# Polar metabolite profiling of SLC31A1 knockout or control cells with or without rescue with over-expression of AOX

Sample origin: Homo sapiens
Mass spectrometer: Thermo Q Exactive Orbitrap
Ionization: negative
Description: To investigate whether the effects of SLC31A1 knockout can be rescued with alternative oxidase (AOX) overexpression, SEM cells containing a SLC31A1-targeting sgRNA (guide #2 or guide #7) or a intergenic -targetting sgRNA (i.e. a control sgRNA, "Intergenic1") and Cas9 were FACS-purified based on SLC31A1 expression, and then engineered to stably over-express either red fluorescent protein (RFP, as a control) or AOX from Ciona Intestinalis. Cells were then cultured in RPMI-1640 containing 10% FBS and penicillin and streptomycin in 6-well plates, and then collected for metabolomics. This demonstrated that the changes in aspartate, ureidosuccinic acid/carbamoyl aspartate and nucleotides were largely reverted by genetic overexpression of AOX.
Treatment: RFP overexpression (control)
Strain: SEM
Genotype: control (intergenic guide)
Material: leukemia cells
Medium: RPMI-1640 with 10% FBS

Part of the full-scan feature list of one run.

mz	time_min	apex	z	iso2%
566.115	9.66	4.7e5	1	-
487.095	9.66	2.8e5	-	-
523.074	9.66	2.2e5	-	-
189.041	9.66	2.1e5	-	-
171.103	9.66	1.3e5	-	-
405.085	9.66	1.3e5	-	-
185.987	9.66	1.3e5	-	-
226.084	9.66	1.0e5	-	-
467.086	9.66	1.0e5	-	-
286.051	9.66	7.5e4	1	-
198.061	9.66	7.3e4	-	-
476.073	9.66	7.2e4	-	-
427.107	9.66	6.9e4	-	-
529.086	9.68	1.3e5	1	-
405.091	9.68	1.0e5	-	-
251.024	9.68	3.1e5	-	-
469.085	9.68	1.6e5	-	-
129.056	9.68	1.3e5	-	-
86.001	9.68	7.3e4	-	-
335.018	9.68	6.9e4	-	-
312.086	9.70	1.0e5	-	-
193.036	9.71	1.0e6	-	-
80.975	9.71	6.8e5	-	-
191.028	9.71	3.0e5	-	-
221.031	9.71	2.8e5	-	-
276.045	9.71	1.7e5	-	-
337.078	9.71	1.7e5	-	-
135.057	9.71	1.3e5	-	-
291.084	9.72	2.0e5	-	-
546.100	9.72	6.8e4	-	-
381.047	9.73	1.1e6	1	-
175.033	9.73	7.9e5	-	-
259.985	9.73	7.7e5	-	-
363.035	9.73	6.9e5	1	-
364.992	9.73	6.9e5	1	-
191.029	9.73	4.4e5	-	-
495.080	9.73	2.8e5	-	-
274.057	9.73	2.5e5	-	-
380.053	9.73	2.4e5	-	-
351.057	9.73	2.4e5	-	-
353.054	9.73	2.3e5	-	-
353.073	9.73	1.9e5	-	-
273.002	9.73	1.8e5	-	-
197.978	9.73	1.6e5	-	-
157.014	9.73	1.5e5	-	-
151.994	9.73	1.4e5	-	-
146.025	9.73	1.4e5	-	-
229.012	9.73	1.3e5	-	-
350.976	9.73	1.2e5	-	-
281.052	9.73	1.1e5	-	-
377.054	9.73	1.1e5	-	-
274.001	9.73	1.1e5	-	-
362.042	9.73	9.8e4	-	-
116.983	9.73	9.1e4	-	-
327.034	9.73	9.0e4	-	-
219.034	9.73	8.8e4	-	-
161.046	9.73	8.5e4	-	-
257.030	9.73	8.4e4	-	-
317.052	9.73	7.6e4	-	-
465.069	9.73	6.8e4	-	-
446.074	9.75	7.1e4	1	-
584.125	9.76	5.8e5	1	8
191.011	9.76	4.5e5	-	-
359.063	9.76	3.3e5	-	-
129.030	9.76	1.2e5	-	-
230.986	9.76	8.0e4	-	-
251.018	9.76	7.0e4	-	-
394.070	9.77	7.9e4	-	-
339.058	9.78	1.6e6	1	-
275.041	9.78	1.5e6	-	-
119.035	9.78	1.2e6	-	-
390.037	9.78	1.1e6	-	-
219.051	9.78	5.5e5	-	-
147.036	9.78	4.6e5	-	-
166.044	9.78	4.5e5	-	-
403.063	9.78	4.2e5	-	-
602.136	9.78	3.2e5	1	-
289.057	9.78	1.9e5	-	-
147.076	9.78	1.6e5	-	-
191.089	9.78	1.4e5	-	-
396.068	9.78	1.3e5	-	-
427.111	9.78	1.2e5	-	-
413.058	9.78	9.3e4	-	-
505.104	9.78	9.1e4	-	-
439.053	9.78	8.7e4	-	-
429.090	9.78	8.1e4	-	-
513.091	9.78	7.4e4	-	-
384.051	9.80	1.1e6	1	-
149.034	9.80	7.5e5	-	-
131.024	9.80	5.5e5	-	-
129.024	9.80	4.0e5	-	-
86.033	9.80	2.4e5	-	-
146.982	9.80	2.2e5	-	-
128.980	9.80	2.1e5	-	-
190.949	9.80	2.0e5	-	-
801.122	9.80	1.6e5	-	-
281.028	9.80	1.5e5	-	-
113.013	9.80	1.4e5	-	-
167.045	9.80	1.4e5	-	-
285.026	9.80	1.3e5	-	-
145.051	9.80	1.3e5	-	-
411.079	9.80	1.2e5	-	-
102.020	9.80	8.9e4	-	-
268.076	9.80	8.7e4	-	-
598.039	9.80	7.9e4	-	-
641.027	9.80	7.4e4	-	-
263.018	9.80	7.1e4	-	-
279.036	9.80	6.8e4	-	-
658.036	9.82	1.4e5	-	-
433.063	9.82	7.8e4	-	-
130.999	9.83	8.1e5	-	-
78.959	9.83	5.8e5	-	-
290.968	9.83	3.3e5	-	-
331.032	9.83	1.5e5	-	-
425.004	9.85	6.1e5	-	-
429.059	9.85	5.4e5	1	-
853.059	9.85	5.4e5	-	-
228.052	9.85	4.8e5	-	-
423.040	9.85	3.3e5	-	-
447.991	9.85	2.9e5	1	24
617.034	9.85	2.5e5	-	-
347.043	9.85	2.4e5	-	-
140.983	9.85	1.9e5	-	-
635.046	9.85	1.8e5	-	-
481.040	9.85	1.5e5	-	-
343.030	9.85	1.5e5	-	-
520.991	9.85	1.2e5	-	-
364.057	9.85	1.1e5	-	-
294.994	9.85	1.0e5	-	-
345.083	9.85	1.0e5	-	-
609.089	9.85	9.4e4	-	-
636.061	9.85	7.7e4	-	-
465.090	9.85	7.5e4	-	-
600.024	9.85	7.3e4	-	-
319.049	9.85	6.7e4	-	-
640.028	9.87	2.1e5	-	-
164.057	9.88	1.4e6	-	-
346.057	9.88	1.2e6	1	2
364.992	9.88	6.2e5	-	-
134.047	9.88	6.2e5	-	-
73.030	9.88	5.1e5	-	-
350.976	9.88	3.3e5	-	-
217.016	9.88	3.1e5	-	-
177.041	9.88	3.0e5	-	-
208.047	9.88	2.9e5	-	-
174.013	9.88	2.6e5	-	-
207.051	9.88	2.0e5	-	-
601.073	9.88	1.9e5	-	-
351.057	9.88	1.8e5	-	-
374.042	9.88	1.7e5	-	-
466.003	9.88	1.7e5	1	-
355.053	9.88	1.7e5	-	-
338.074	9.88	1.4e5	-	-
183.007	9.88	1.4e5	-	-
349.042	9.88	1.0e5	-	-
152.035	9.88	9.1e4	-	-
230.067	9.88	8.8e4	-	-
439.014	9.88	8.7e4	-	-
274.000	9.88	8.2e4	-	-
248.078	9.88	6.7e4	-	-
375.038	9.90	5.0e5	-	-
461.025	9.90	1.3e5	-	-
123.999	9.90	1.5e6	-	-
323.029	9.90	1.1e6	1	-
443.014	9.90	5.3e5	1	6
129.014	9.90	4.7e5	-	-
147.024	9.90	4.6e5	-	-
441.050	9.90	3.4e5	-	-
365.054	9.90	2.7e5	-	-
147.078	9.90	2.2e5	-	-
320.063	9.90	2.1e5	-	-
129.058	9.90	2.1e5	-	-
515.056	9.90	1.8e5	-	-
276.987	9.90	1.7e5	-	-
854.062	9.90	1.6e5	-	-
436.055	9.90	1.5e5	-	-
426.070	9.90	1.5e5	-	-
541.085	9.90	1.5e5	-	-
94.030	9.90	1.3e5	-	-
87.030	9.90	1.3e5	-	-
187.025	9.90	1.3e5	-	-
381.544	9.90	1.2e5	-	-
578.961	9.90	1.2e5	-	-
397.044	9.90	1.1e5	-	-
291.072	9.90	9.5e4	-	-
404.066	9.90	9.2e4	-	-
174.962	9.90	8.7e4	-	-
261.026	9.90	8.4e4	-	-
312.938	9.90	8.2e4	-	-
266.060	9.90	7.6e4	-	-
396.087	9.90	6.8e4	-	-
302.534	9.93	6.4e5	1	-
129.015	9.93	3.7e5	-	-
361.019	9.93	2.1e5	-	-
405.030	9.93	2.0e5	-	-
533.066	9.93	1.8e5	-	-
599.020	9.93	1.6e5	-	-
559.098	9.93	1.6e5	1	-
84.009	9.93	1.5e5	-	-
249.026	9.93	1.5e5	-	-
387.058	9.93	1.4e5	-	-
172.025	9.93	1.4e5	-	-
329.052	9.93	1.2e5	-	-
116.983	9.93	1.2e5	-	-
321.065	9.93	1.0e5	-	-
423.115	9.93	1.0e5	-	-
229.959	9.93	1.0e5	-	-
415.052	9.93	9.6e4	-	-
449.075	9.93	9.4e4	-	-
525.111	9.93	9.0e4	-	-
313.045	9.93	8.9e4	-	-
424.083	9.93	8.3e4	-	-
273.026	9.93	7.9e4	-	-
297.083	9.93	7.8e4	-	-
168.013	9.93	7.7e4	-	-
371.047	9.93	7.6e4	-	-
601.127	9.93	7.5e4	-	-
515.089	9.93	6.7e4	-	-
478.090	9.95	8.0e4	-	-
96.970	9.95	1.5e6	-	-
147.024	9.95	4.3e5	-	-
152.981	9.95	3.9e5	-	-
150.002	9.95	1.2e5	-	-
241.036	9.95	9.3e4	-	-
397.100	9.95	7.2e4	-	-
116.007	9.95	7.0e4	-	-
596.030	9.95	6.7e4	-	-
308.981	9.97	1.6e5	-	-
260.992	9.97	1.2e5	-	-
350.977	9.97	1.1e5	-	-
365.994	9.97	9.8e4	-	-
231.051	9.98	1.5e6	1	-
112.988	9.98	6.5e5	-	-
112.004	9.98	1.4e5	-	-
156.001	9.98	1.3e5	-	-
213.002	9.98	9.7e4	-	-
200.986	9.98	9.5e4	-	-
171.067	9.98	9.1e4	-	-
301.020	9.98	7.6e4	-	-
275.014	9.98	7.2e4	-	-
440.999	10.00	3.7e5	-	-
600.120	10.00	8.0e4	-	-
424.043	10.00	1.2e6	-	-
399.042	10.00	1.0e6	1	-
417.053	10.00	7.5e5	1	-
98.025	10.00	2.8e5	-	-
283.068	10.00	1.7e5	-	-
208.986	10.00	1.4e5	-	-
233.031	10.00	1.3e5	-	-
613.144	10.00	1.2e5	1	-
143.072	10.00	1.2e5	-	-
422.989	10.00	9.8e4	-	-
518.976	10.00	9.0e4	-	-
102.020	10.00	8.7e4	-	-
114.056	10.00	8.2e4	-	-
531.051	10.02	7.7e4	-	-
439.035	10.02	6.6e4	-	-
479.086	10.03	2.0e5	-	-
142.015	10.03	1.6e5	-	-
582.110	10.03	1.3e5	-	-
113.013	10.03	9.0e4	-	-
156.996	10.03	8.9e4	-	-
377.035	10.03	8.5e4	-	-
253.050	10.03	6.6e4	-	-
438.983	10.05	1.4e5	-	-
549.094	10.05	1.3e5	-	-
422.027	10.05	1.6e6	-	-
406.032	10.05	1.0e6	-	-
634.048	10.05	3.9e5	-	-
421.025	10.05	1.8e5	-	-
755.081	10.05	1.6e5	-	-
456.993	10.05	1.5e5	-	-
175.033	10.05	1.4e5	-	-
454.093	10.05	1.3e5	-	-
233.011	10.05	1.3e5	-	-
125.995	10.05	1.3e5	-	-
338.073	10.05	9.4e4	-	-
382.065	10.05	9.4e4	-	-
183.030	10.05	9.4e4	-	-
202.008	10.05	8.8e4	-	-
292.068	10.05	8.3e4	-	-
284.041	10.05	7.9e4	-	-
124.994	10.05	7.2e4	-	-
598.104	10.08	1.8e5	-	-
207.005	10.08	1.4e5	-	-
656.027	10.08	1.3e5	1	-
161.036	10.08	1.2e5	-	-
129.039	10.08	1.0e5	-	-
159.030	10.08	7.3e4	-	-
864.052	10.08	7.2e4	-	-
228.997	10.10	4.3e5	-	-
201.004	10.10	8.0e5	-	-
118.999	10.10	2.8e5	-	-
163.032	10.10	1.8e5	-	-
351.094	10.10	1.6e5	-	-
452.993	10.10	8.6e4	-	-
242.031	10.10	8.0e4	-	-
310.989	10.10	7.6e4	-	-
162.969	10.10	7.1e4	-	-
593.101	10.12	1.1e5	1	-
437.020	10.13	5.9e5	-	-
100.040	10.13	3.1e5	-	-
223.025	10.13	1.3e5	-	-
286.920	10.13	1.2e5	-	-
439.033	10.13	8.9e4	-	-
118.051	10.13	8.0e4	-	-
74.991	10.13	7.8e4	-	-
189.041	10.13	7.5e4	-	-
459.006	10.15	1.0e5	-	-
251.041	10.15	2.0e5	-	-
112.999	10.15	1.3e5	-	-
459.001	10.15	9.0e4	-	-
437.094	10.15	8.1e4	-	-
129.092	10.15	6.9e4	-	-
121.041	10.15	6.7e4	-	-
455.086	10.17	1.7e5	1	-
154.004	10.18	1.6e5	-	-
571.078	10.18	9.4e4	-	-
438.024	10.18	9.2e4	-	-
87.045	10.18	8.0e4	-	-
168.013	10.18	7.1e4	-	-
124.988	10.18	6.8e4	-	-
347.041	10.18	6.7e4	-	-
262.057	10.20	1.3e5	-	-
411.079	10.20	7.8e4	-	-
232.046	10.20	1.1e5	-	-
101.061	10.20	9.2e4	-	-
164.035	10.20	8.6e4	-	-
266.999	10.20	7.0e4	-	-
337.042	10.23	6.8e5	-	-
302.052	10.23	3.9e5	1	-
248.973	10.23	2.0e5	-	-
399.058	10.23	1.6e5	-	-
458.903	10.23	1.1e5	-	-
172.958	10.23	9.7e4	-	-
197.999	10.23	9.5e4	-	-
116.983	10.23	9.5e4	-	-
129.014	10.23	8.5e4	-	-
426.983	10.23	7.8e4	-	-
217.016	10.23	7.0e4	-	-
380.037	10.23	6.9e4	-	-
431.084	10.25	3.9e5	-	-
103.004	10.25	9.3e5	-	-
78.959	10.25	2.6e5	-	-
407.009	10.25	1.6e5	-	-
115.040	10.25	1.4e5	-	-
107.024	10.25	1.3e5	-	-
155.035	10.25	7.0e4	-	-
114.056	10.25	6.7e4	-	-
276.073	10.27	8.9e4	-	-
369.032	10.28	2.6e5	1	-
378.020	10.28	1.6e5	-	-
175.033	10.28	1.0e5	-	-
175.017	10.28	1.0e5	-	-
135.057	10.28	1.0e5	-	-
140.035	10.28	9.3e4	-	-
198.005	10.28	7.8e4	-	-
338.045	10.28	7.7e4	-	-
99.020	10.28	6.8e4	-	-
407.084	10.30	5.8e5	-	-
385.026	10.30	1.9e5	1	-
387.042	10.30	1.5e5	-	-
463.074	10.30	1.3e5	1	-
432.087	10.30	8.2e4	-	-
362.006	10.32	2.9e5	-	-
361.023	10.32	2.6e5	-	-
424.047	10.32	1.8e5	-	-
364.005	10.32	1.2e5	-	-
112.988	10.33	5.8e5	-	-
227.202	10.33	1.2e5	-	-
150.002	10.33	8.4e4	-	-
322.046	10.35	4.1e5	-	-
187.025	10.35	1.8e5	-	-
153.990	10.35	1.4e5	-	-
355.016	10.35	1.2e5	-	-
288.997	10.35	1.1e5	-	-
307.007	10.35	1.1e5	-	-
105.016	10.35	1.0e5	-	-
154.994	10.35	9.0e4	-	-
524.000	10.35	8.0e4	-	-
368.056	10.35	7.7e4	-	-
242.176	10.35	6.8e4	-	-
203.001	10.35	6.7e4	-	-
395.028	10.38	1.5e6	1	3
363.002	10.38	1.4e6	-	-
377.018	10.38	1.1e6	-	-
78.959	10.38	6.3e5	-	-
319.012	10.38	5.1e5	-	-
293.052	10.38	4.5e5	-	-
394.032	10.38	3.9e5	-	-
376.021	10.38	3.2e5	-	-
197.977	10.38	1.8e5	-	-
235.046	10.38	1.8e5	-	-
459.079	10.38	1.5e5	-	-
333.029	10.38	1.5e5	-	-
318.016	10.38	1.4e5	-	-
408.087	10.38	1.3e5	-	-
350.026	10.38	1.2e5	-	-
221.030	10.38	1.2e5	-	-
86.025	10.38	1.1e5	-	-
